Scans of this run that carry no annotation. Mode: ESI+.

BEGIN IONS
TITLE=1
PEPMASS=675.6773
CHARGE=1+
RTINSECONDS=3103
338.3418 100
321.3149 16
303.3040 11
288.3156 6
250.8165 6
END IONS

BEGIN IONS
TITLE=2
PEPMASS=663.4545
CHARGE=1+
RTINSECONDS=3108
495.2658 100
551.3290 74
607.3912 72
663.4525 66
439.2047 23
57.0708 5
END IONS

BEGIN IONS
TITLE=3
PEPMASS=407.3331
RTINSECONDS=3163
407.3336 100
361.3266 47
145.8677 5
66.0594 4
83.9429 4
END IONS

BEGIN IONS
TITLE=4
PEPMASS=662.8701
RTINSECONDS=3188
495.2662 100
607.3913 77
551.3300 68
439.2038 23
294.9203 21
322.9514 18
485.9188 16
308.9718 16
280.9398 11
425.8989 10
280.9044 9
383.1379 9
222.1545 7
131.9366 6
70.9595 6
89.1183 5
65.8948 5
END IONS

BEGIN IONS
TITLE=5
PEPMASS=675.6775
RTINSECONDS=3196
338.3419 100
321.3158 15
303.3039 12
637.6899 7
70.9272 7
393.0925 6
95.0863 6
321.2780 6
443.1375 6
550.2353 6
114.8372 5
END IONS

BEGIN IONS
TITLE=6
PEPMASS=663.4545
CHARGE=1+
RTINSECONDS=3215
495.2657 100
551.3290 72
607.3914 65
663.4543 60
439.2039 20
551.2474 4
END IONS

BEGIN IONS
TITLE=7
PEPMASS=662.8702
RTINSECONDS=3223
495.2665 100
607.3919 70
551.3287 64
322.9504 26
439.2036 21
425.8988 20
485.9208 17
294.9201 17
308.9714 13
280.9393 11
57.0709 8
281.9102 8
397.8685 8
353.8427 8
384.8588 8
439.9519 8
649.6879 8
283.7424 7
411.9183 7
652.2458 7
144.1463 6
110.8993 6
79.0399 6
59.8945 5
END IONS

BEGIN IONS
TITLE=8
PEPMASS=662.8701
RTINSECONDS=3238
495.2658 100
551.3281 75
607.3910 60
425.8997 20
322.9513 20
439.2032 17
485.9194 17
294.9206 15
443.9117 9
308.9726 9
411.9221 8
280.9396 7
281.9122 6
442.0469 5
542.0324 5
427.9959 5
199.1750 5
291.0789 5
77.0520 4
END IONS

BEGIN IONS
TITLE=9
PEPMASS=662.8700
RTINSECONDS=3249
495.2658 100
607.3919 77
551.3286 69
322.9514 23
425.8974 22
439.2049 21
485.9201 21
308.9725 19
294.9200 15
280.9406 14
411.9198 11
439.9501 10
281.9086 9
307.9266 9
176.0355 7
509.9200 6
280.9056 6
249.2997 6
302.1729 6
215.2187 6
END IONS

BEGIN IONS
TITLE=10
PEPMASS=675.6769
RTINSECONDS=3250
338.3412 100
321.3131 16
303.3064 10
600.4175 7
95.0859 6
147.0121 6
85.9995 6
62.0536 6
56.0265 6
END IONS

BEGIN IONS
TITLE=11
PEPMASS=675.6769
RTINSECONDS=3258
338.3417 100
321.3141 15
303.3027 10
503.1353 9
661.9052 7
519.8246 7
324.1270 7
254.7717 7
472.2882 6
379.9283 6
622.4153 6
301.9204 6
53.9679 6
66.9946 5
END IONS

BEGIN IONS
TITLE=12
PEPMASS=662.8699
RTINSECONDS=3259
495.2664 100
551.3278 96
607.3900 86
425.8994 29
485.9204 27
439.2046 24
294.9202 23
322.9518 20
308.9720 19
280.9397 16
281.9121 14
411.9197 11
397.8651 11
637.8445 9
639.0591 8
70.9781 7
263.8989 7
536.4041 7
385.7255 7
251.2207 7
638.6326 7
117.1599 7
135.9144 6
62.0559 6
END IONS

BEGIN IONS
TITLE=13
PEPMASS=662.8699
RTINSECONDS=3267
495.2668 100
607.3898 81
551.3286 81
322.9511 27
425.8970 24
439.2024 19
294.9207 19
485.9185 19
280.9403 17
308.9718 16
281.9137 15
439.9524 11
341.2624 10
268.9031 8
279.2904 8
216.1745 8
191.0839 8
238.0503 7
60.9160 7
130.9913 7
END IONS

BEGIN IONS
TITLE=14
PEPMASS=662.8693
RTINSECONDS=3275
495.2658 100
607.3918 72
551.3281 62
439.2024 26
425.8986 19
322.9508 18
485.9209 18
294.9193 14
308.9712 13
280.9394 12
397.8660 10
647.3641 9
411.9233 8
420.5086 8
281.9116 8
262.8460 7
325.8136 7
280.9054 7
439.3387 7
445.8352 7
334.8286 7
131.9264 6
191.8997 6
70.9993 6
159.9787 5
END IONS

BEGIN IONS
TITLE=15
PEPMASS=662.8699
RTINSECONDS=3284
495.2655 100
551.3292 73
607.3912 64
439.2027 25
425.8978 17
308.9720 15
322.9497 15
280.9414 14
294.9227 14
485.9221 11
250.8936 10
556.1337 9
411.9204 8
281.9129 8
325.6536 7
436.5066 7
140.0998 7
197.1862 6
57.0706 6
70.9595 6
399.9430 6
131.9768 6
280.9092 6
186.9027 6
END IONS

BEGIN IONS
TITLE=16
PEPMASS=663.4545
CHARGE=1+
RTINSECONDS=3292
495.2660 100
551.3286 82
607.3917 68
663.4528 56
439.2027 21
495.3384 5
281.9112 4
END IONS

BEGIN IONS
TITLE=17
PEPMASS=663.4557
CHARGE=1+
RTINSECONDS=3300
495.2655 100
607.3914 79
663.4538 77
551.3287 74
439.2037 28
294.9195 6
425.9003 5
308.9720 5
383.1377 4
END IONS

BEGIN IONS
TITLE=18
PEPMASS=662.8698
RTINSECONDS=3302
495.2667 100
607.3922 89
551.3286 79
485.9221 25
294.9202 23
439.2040 20
425.8986 18
322.9512 15
308.9711 14
280.9040 13
280.9395 12
281.9126 11
353.8435 9
67.0957 8
443.4620 8
439.9503 7
379.8158 7
309.8196 7
57.0710 7
266.8898 6
197.0702 6
75.0187 6
END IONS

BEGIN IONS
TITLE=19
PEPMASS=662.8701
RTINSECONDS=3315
495.2646 100
551.3292 82
607.3904 72
425.8994 23
308.9717 20
439.2046 19
322.9502 18
294.9206 15
411.9195 11
485.9210 10
397.8632 9
280.9376 8
280.9034 8
326.2408 8
110.8450 6
254.9240 6
86.8985 6
END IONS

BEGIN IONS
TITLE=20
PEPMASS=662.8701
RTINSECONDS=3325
495.2657 100
607.3914 78
551.3291 72
439.2031 28
425.8967 20
294.9194 19
308.9723 16
485.9195 12
322.9507 9
280.9397 8
281.9120 8
353.8437 8
414.4442 6
89.0426 5
129.0550 5
79.9138 5
END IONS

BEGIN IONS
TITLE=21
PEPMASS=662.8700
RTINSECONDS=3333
495.2642 100
551.3271 79
607.3926 78
485.9191 18
425.8979 18
280.9393 14
439.2040 14
322.9508 13
294.9197 13
495.1944 12
308.9724 10
280.9062 7
325.7676 7
268.9037 7
209.9349 7
279.7838 6
250.8922 6
END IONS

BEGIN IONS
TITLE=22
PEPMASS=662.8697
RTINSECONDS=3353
495.2652 100
551.3298 85
607.3945 73
425.8977 23
439.2019 20
308.9698 16
294.9211 15
322.9514 13
485.9196 13
196.9584 11
280.9404 9
281.9130 9
561.1900 8
196.8986 7
249.2781 6
161.1287 6
68.0290 5
50.9827 5
END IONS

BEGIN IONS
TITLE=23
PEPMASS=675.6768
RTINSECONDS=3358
338.3417 100
321.3157 13
638.0463 8
303.3045 7
325.3717 7
577.0703 7
523.7868 6
325.7902 6
338.6741 6
70.9019 5
424.6888 5
110.9622 5
70.9321 5
END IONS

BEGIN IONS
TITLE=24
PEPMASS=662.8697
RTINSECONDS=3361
495.2666 100
551.3276 72
607.3919 65
322.9511 24
425.8994 23
439.2044 21
485.9227 17
308.9724 16
280.9402 16
294.9174 11
280.9053 10
443.9051 9
273.1549 8
281.9104 7
383.1353 7
268.9050 7
149.0924 7
468.2534 7
425.9686 7
450.1014 7
237.8866 6
94.0850 6
76.8714 5
END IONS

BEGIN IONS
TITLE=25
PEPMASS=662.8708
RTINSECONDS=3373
495.2662 100
551.3284 82
607.3903 76
425.8989 24
280.9404 24
439.2031 19
322.9520 18
294.9194 17
308.9716 12
280.9069 11
227.9836 9
485.9199 8
646.7427 8
57.0708 8
285.1421 8
525.2092 7
397.8633 7
384.8592 7
74.0621 7
71.8860 6
58.0001 6
50.8949 5
END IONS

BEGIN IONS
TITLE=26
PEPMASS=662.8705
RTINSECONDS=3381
495.2655 100
607.3905 64
551.3272 62
439.2033 23
294.9200 19
425.8985 19
322.9514 17
280.9396 13
485.9209 13
308.9730 8
443.2708 7
652.7821 7
281.9124 6
425.9633 6
325.9525 6
280.9070 6
200.9623 5
179.9931 5
157.0446 5
133.8741 5
62.0586 5
61.8878 5
END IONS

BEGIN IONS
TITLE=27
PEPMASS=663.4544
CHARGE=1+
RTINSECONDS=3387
495.2665 100
551.3283 69
663.4529 65
607.3909 62
439.2026 18
607.4857 5
495.3394 5
57.0707 5
END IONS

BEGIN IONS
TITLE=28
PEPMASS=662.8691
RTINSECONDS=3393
495.2658 100
607.3910 89
551.3288 84
425.8985 27
439.2024 26
294.9205 21
280.9393 17
322.9507 16
308.9727 14
485.9218 12
235.2911 10
336.9995 9
638.4174 9
326.0052 9
457.8906 9
496.8892 8
280.9065 8
222.2257 7
249.8656 7
END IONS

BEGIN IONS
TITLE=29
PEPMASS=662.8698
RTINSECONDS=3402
495.2661 100
607.3916 66
551.3300 65
294.9215 21
439.2040 18
280.9393 17
485.9212 17
308.9728 15
425.9002 15
322.9503 14
397.8689 14
443.2523 9
280.9062 9
637.6099 8
597.8640 8
467.8757 7
149.8476 7
56.9576 6
END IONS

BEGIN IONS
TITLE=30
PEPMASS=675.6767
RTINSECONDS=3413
338.3421 100
321.3136 16
303.3036 11
576.5005 6
250.7416 6
161.1867 6
76.0613 5
END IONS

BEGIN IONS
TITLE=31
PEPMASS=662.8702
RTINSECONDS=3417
495.2679 100
607.3920 89
551.3289 81
439.2024 25
322.9512 20
425.8996 16
280.9413 16
485.9193 14
294.9196 13
281.9122 10
308.9715 9
353.2810 8
443.9099 8
439.9493 8
416.8690 7
120.0820 7
205.9414 6
261.0717 6
END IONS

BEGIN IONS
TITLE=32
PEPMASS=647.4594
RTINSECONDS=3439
647.4584 100
638.1994 10
637.5994 8
76.0349 7
129.9959 6
196.8156 5
END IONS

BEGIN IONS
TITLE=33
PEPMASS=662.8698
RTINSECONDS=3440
495.2663 100
551.3284 81
607.3917 77
439.2028 27
425.8975 19
294.9196 16
322.9518 15
485.9219 14
280.9402 13
397.8673 10
308.9706 9
388.3721 8
281.9124 8
425.9637 8
198.8178 7
81.0740 7
280.9069 7
329.1810 7
205.1070 6
66.0218 5
END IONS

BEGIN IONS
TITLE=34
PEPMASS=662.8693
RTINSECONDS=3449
495.2658 100
551.3293 80
607.3910 67
425.8988 24
308.9717 18
294.9207 17
485.9175 14
322.9518 14
439.2029 14
280.9388 11
397.8669 7
325.7654 7
241.7295 6
571.4435 6
465.8250 6
294.9527 6
443.9138 6
411.9265 6
432.6891 6
231.2492 6
248.8726 6
110.8596 5
91.1104 5
63.0218 5
91.0089 5
59.0832 5
END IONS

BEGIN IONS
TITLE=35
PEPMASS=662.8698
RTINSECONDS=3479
495.2658 100
551.3295 71
607.3914 65
439.2021 24
425.8979 20
322.9503 17
294.9189 11
637.8241 10
308.9720 10
485.9237 10
338.8740 8
603.2402 7
170.8879 7
197.0940 7
166.9805 7
132.0046 6
159.8694 6
237.9220 6
89.9591 6
83.0715 5
END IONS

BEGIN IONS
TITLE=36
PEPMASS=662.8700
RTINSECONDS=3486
495.2667 100
551.3286 78
607.3904 76
439.2028 25
322.9518 23
425.8981 18
485.9191 16
280.9396 14
294.9194 11
654.5145 9
445.8404 8
308.9730 8
233.7451 7
634.9618 7
280.9080 7
580.1301 6
184.8231 6
113.9310 6
62.0573 5
END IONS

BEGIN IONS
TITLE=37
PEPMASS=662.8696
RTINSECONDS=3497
495.2665 100
551.3287 83
607.3903 81
439.2039 24
322.9506 21
308.9718 20
294.9190 17
485.9179 16
425.8989 15
281.9119 14
280.9389 13
280.9048 9
353.8415 9
436.3570 9
131.9431 8
401.9186 8
70.9620 8
243.0098 8
638.2405 7
131.9825 7
58.0464 6
86.8977 6
END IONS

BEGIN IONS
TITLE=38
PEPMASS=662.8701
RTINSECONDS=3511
495.2664 100
551.3288 71
607.3882 62
425.8997 27
294.9199 18
439.2028 18
322.9513 15
308.9707 11
280.9404 10
353.8416 10
485.9222 8
397.8639 8
280.9066 7
281.9105 7
445.3005 6
637.4386 6
235.2355 6
238.2878 6
191.9925 5
END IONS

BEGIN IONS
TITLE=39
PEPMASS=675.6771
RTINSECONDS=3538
338.3413 100
321.3154 12
303.3026 12
83.0864 8
494.8379 8
197.0196 7
638.9216 7
141.1840 7
392.2383 7
292.2402 6
169.8996 6
317.3793 6
443.1183 6
106.8974 6
END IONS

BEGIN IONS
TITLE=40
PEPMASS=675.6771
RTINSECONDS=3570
338.3417 100
321.3152 19
365.9412 7
111.1167 7
70.9598 7
313.8485 6
471.3960 6
329.9827 6
101.9710 6
74.9547 6
END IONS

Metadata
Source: Natronolimnobius innermongolicus
Mass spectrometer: Q Exactive
Strain: JCM 12255
Material: archaeal cells, intact polar lipids
Title: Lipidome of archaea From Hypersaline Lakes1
